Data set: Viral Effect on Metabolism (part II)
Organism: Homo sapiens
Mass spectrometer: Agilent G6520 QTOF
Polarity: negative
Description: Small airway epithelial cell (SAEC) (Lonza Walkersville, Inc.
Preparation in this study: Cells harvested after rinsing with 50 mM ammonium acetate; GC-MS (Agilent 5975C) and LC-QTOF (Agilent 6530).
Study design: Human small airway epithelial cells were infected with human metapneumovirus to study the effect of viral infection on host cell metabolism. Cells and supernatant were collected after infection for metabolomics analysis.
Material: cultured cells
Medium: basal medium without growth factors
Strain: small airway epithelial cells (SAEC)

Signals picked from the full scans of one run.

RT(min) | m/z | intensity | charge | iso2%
27.05 | 574.304 | 1.7e3 | - | -
27.05 | 279.234 | 1.5e3 | - | -
27.05 | 509.308 | 1.5e3 | - | -
27.05 | 359.201 | 1.3e3 | - | -
27.05 | 381.231 | 1.2e3 | - | -
27.07 | 279.163 | 2.4e3 | - | -
27.07 | 337.214 | 2.3e3 | - | -
27.07 | 273.242 | 2.0e3 | - | -
27.07 | 366.228 | 1.6e3 | - | -
27.07 | 349.200 | 1.5e3 | - | -
27.07 | 213.188 | 1.2e3 | - | -
27.07 | 799.492 | 1.2e3 | - | -
27.07 | 580.966 | 1.2e3 | - | -
27.08 | 457.292 | 2.3e3 | - | -
27.08 | 474.281 | 2.3e3 | - | -
27.08 | 597.255 | 1.9e3 | 1 | -
27.08 | 699.429 | 1.7e3 | - | -
27.08 | 621.362 | 1.6e3 | - | -
27.08 | 437.267 | 1.3e3 | - | -
27.08 | 760.450 | 1.2e3 | - | -
27.08 | 557.310 | 1.2e3 | - | -
27.10 | 646.345 | 1.8e3 | - | -
27.10 | 617.354 | 1.7e3 | - | -
27.10 | 488.302 | 1.6e3 | - | -
27.10 | 242.221 | 1.5e3 | - | -
27.10 | 228.207 | 1.4e3 | - | -
27.10 | 530.967 | 1.4e3 | - | -
27.10 | 309.085 | 1.3e3 | - | -
27.10 | 285.261 | 1.3e3 | - | -
27.10 | 622.346 | 1.2e3 | - | -
27.12 | 430.254 | 1.9e3 | - | -
27.12 | 647.357 | 1.4e3 | - | -
27.13 | 597.247 | 2.2e3 | - | -
27.13 | 257.237 | 1.9e3 | - | -
27.13 | 287.102 | 1.5e3 | - | -
27.13 | 602.342 | 1.3e3 | - | -
27.13 | 604.328 | 1.3e3 | - | -
27.13 | 527.277 | 1.2e3 | - | -
27.13 | 210.976 | 1.2e3 | - | -
27.15 | 490.306 | 2.3e3 | - | -
